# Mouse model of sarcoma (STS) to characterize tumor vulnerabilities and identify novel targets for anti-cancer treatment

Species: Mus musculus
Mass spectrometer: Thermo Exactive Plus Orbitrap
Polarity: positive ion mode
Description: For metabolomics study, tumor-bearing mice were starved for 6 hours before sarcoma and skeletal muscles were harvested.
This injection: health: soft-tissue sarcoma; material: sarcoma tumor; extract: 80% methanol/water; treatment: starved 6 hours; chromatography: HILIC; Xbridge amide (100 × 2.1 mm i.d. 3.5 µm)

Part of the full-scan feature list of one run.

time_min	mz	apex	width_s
4.43	717.589	3.5e4	29
4.43	201.892	2.7e4	36
4.43	312.131	2.5e4	16
4.45	306.291	2.4e5	7
4.45	159.051	1.6e5	13
4.45	170.093	8.3e4	30
4.45	439.192	8.0e4	7
4.45	858.602	7.7e4	52
4.45	304.300	6.7e4	8
4.45	206.154	6.1e4	9
4.45	201.641	5.8e4	36
4.45	217.108	2.4e4	130
4.45	171.138	2.4e4	28
4.45	363.273	2.3e4	9
4.47	828.551	2.0e5	32
4.47	844.524	1.2e5	24
4.47	221.163	1.0e5	19
4.47	412.321	6.0e4	5
4.47	571.380	5.4e4	8
4.47	473.252	5.3e4	10
4.47	413.266	4.5e4	9
4.47	251.126	4.2e4	17
4.47	220.137	3.8e4	18
4.47	430.244	3.5e4	77
4.47	381.326	3.4e4	7
4.47	457.277	3.2e4	12
4.49	332.332	8.9e4	13
4.49	116.046	5.3e4	15
4.49	181.033	3.5e4	16
4.49	278.233	3.5e4	8
4.52	111.055	2.2e5	58
4.52	438.290	6.9e4	7
4.52	247.093	6.5e4	25
4.52	152.057	4.2e4	20
4.52	81.394	3.9e4	11
4.52	388.275	3.6e4	7
4.54	123.055	3.1e5	51
4.54	807.603	1.1e5	16
4.54	141.999	8.4e4	35
4.54	400.275	8.3e4	7
4.54	504.348	3.7e4	9
4.54	336.568	3.7e4	21
4.54	369.233	3.2e4	7
4.56	139.050	9.0e4	15
4.56	142.086	3.9e4	34
4.56	330.228	3.5e4	20
4.58	114.128	1.2e5	22
4.58	254.259	7.8e4	7
4.58	362.759	6.3e4	8
4.58	81.505	3.5e4	8
4.58	260.199	3.5e4	15
4.61	112.051	1.5e5	6
4.61	112.896	7.2e4	21
4.61	412.275	5.7e4	7
4.61	84.285	5.0e4	8
4.61	260.928	3.3e4	8
4.61	821.528	2.5e4	6
4.61	80.948	2.5e4	19
4.63	326.379	3.1e4	14
4.63	301.178	2.2e4	34
4.65	88.076	4.9e5	20
4.65	238.228	3.8e4	6
4.68	706.538	4.8e5	43
4.68	790.537	3.5e5	39
4.68	137.046	2.4e5	21
4.68	770.569	2.1e5	37
4.68	160.133	2.1e5	22
4.68	126.066	1.3e5	26
4.68	344.212	1.2e5	7
4.68	92.509	9.7e4	31
4.68	247.058	9.5e4	86
4.68	181.053	4.6e4	28
4.68	92.620	4.5e4	30
4.68	87.061	4.2e4	10
4.68	84.396	3.9e4	8
4.68	271.093	3.3e4	23
4.68	87.174	2.6e4	7
4.68	261.183	2.5e4	18
4.68	85.028	2.4e4	18
4.70	296.212	2.8e5	6
4.70	302.306	1.1e5	11
4.70	298.115	7.2e4	25
4.70	167.092	3.5e4	31
4.70	282.168	2.8e4	18
4.72	226.228	4.3e5	7
4.72	81.394	1.6e5	13
4.72	201.112	2.4e4	19
4.75	87.063	1.7e5	15
4.75	279.094	3.0e4	40
4.75	202.970	2.9e4	34
4.75	157.134	2.5e4	16
4.77	268.239	2.2e5	6
4.77	212.212	7.0e4	6
4.79	114.066	5.0e5	9
4.79	301.140	1.4e5	30
4.79	284.295	1.1e5	9
4.79	362.759	9.8e4	9
4.79	782.598	9.4e4	19
4.79	242.175	4.3e4	7
4.79	377.146	4.3e4	19
4.79	783.632	4.2e4	41
4.79	87.174	2.9e4	13
4.79	87.841	2.4e4	16
4.82	84.396	1.0e5	9
4.82	230.248	3.8e4	6
4.84	246.110	7.6e4	7
4.84	272.186	6.1e4	7
4.84	339.141	2.3e4	9
4.87	183.186	1.5e5	7
4.87	782.665	3.7e4	46
4.87	808.647	2.9e4	39
4.87	84.508	2.7e4	9
4.89	258.170	1.5e5	26
4.89	89.842	1.4e5	17
4.89	268.999	1.0e5	6
4.89	782.627	9.2e4	41
4.89	228.098	7.0e4	24
4.89	89.954	6.1e4	17
4.89	732.621	3.4e4	26
4.89	103.956	3.0e4	9
4.89	146.981	2.8e4	17
4.89	448.979	2.7e4	10
4.89	211.633	2.7e4	7
4.89	422.259	2.4e4	6
4.89	288.290	2.4e4	11
4.91	144.175	2.4e4	6
4.94	86.952	4.5e5	9
4.94	84.395	2.8e4	7
4.96	240.207	2.7e5	7
4.96	181.170	8.0e4	7
4.96	159.095	7.3e4	6
4.96	184.181	7.2e4	7
4.96	342.264	6.3e4	14
4.96	158.118	3.6e4	23
4.96	755.541	3.5e4	43
4.96	195.641	3.0e4	42
4.96	87.841	2.8e4	7
4.96	770.509	2.7e4	41
4.96	259.174	2.2e4	30
4.99	81.394	3.3e5	31
4.99	87.063	2.7e5	27
4.99	84.283	1.7e5	11
4.99	86.950	1.6e5	20
4.99	749.532	1.4e5	46
4.99	455.189	1.1e5	20
4.99	282.218	8.2e4	7
4.99	182.191	4.8e4	7
4.99	223.181	4.6e4	9
4.99	246.098	3.7e4	6
4.99	286.311	2.9e4	20
5.01	302.306	1.1e5	9
5.01	226.192	5.7e4	7
5.03	225.139	2.0e5	7
5.03	175.127	5.7e4	6
5.06	748.527	3.1e5	43
5.06	300.290	8.8e4	10
5.06	754.537	6.7e4	47
5.06	229.144	5.1e4	268
5.06	342.337	5.0e4	7
5.06	87.841	2.9e4	11
5.06	456.192	2.4e4	17
5.06	130.061	2.3e4	20
5.08	114.066	4.6e5	21
5.08	88.076	4.5e5	26
5.08	89.842	2.1e5	30
5.08	74.097	1.7e5	21
5.08	735.564	1.3e5	46
5.08	468.441	1.2e5	44
5.08	81.506	1.1e5	38
5.08	89.954	8.7e4	29
5.08	218.078	6.0e4	7
5.08	783.647	4.3e4	42
5.08	846.540	2.5e4	32
5.10	158.165	3.2e4	7
5.13	138.043	1.5e5	6
5.13	227.176	5.3e4	12
5.13	195.149	2.8e4	6
5.15	197.165	2.5e5	10
5.17	87.175	1.4e5	11
5.20	240.102	3.0e5	26
5.20	221.170	3.6e4	12
5.20	496.179	3.1e4	12
5.22	112.051	3.8e5	7
5.22	796.525	1.0e5	55
5.22	816.591	8.3e4	52
5.22	775.547	6.0e4	48
5.22	820.526	4.5e4	45
5.24	111.092	2.1e5	80
5.24	84.395	1.6e5	38
5.24	87.287	8.6e4	14
5.24	469.445	4.6e4	34
5.24	169.134	4.2e4	20
5.24	387.721	2.9e4	34
5.26	758.640	1.6e5	48
5.26	758.477	4.6e4	22
5.29	103.956	2.2e4	7
5.31	137.041	1.6e5	23
5.31	156.150	5.0e4	12
5.33	766.537	1.0e5	48
5.33	759.644	8.1e4	48
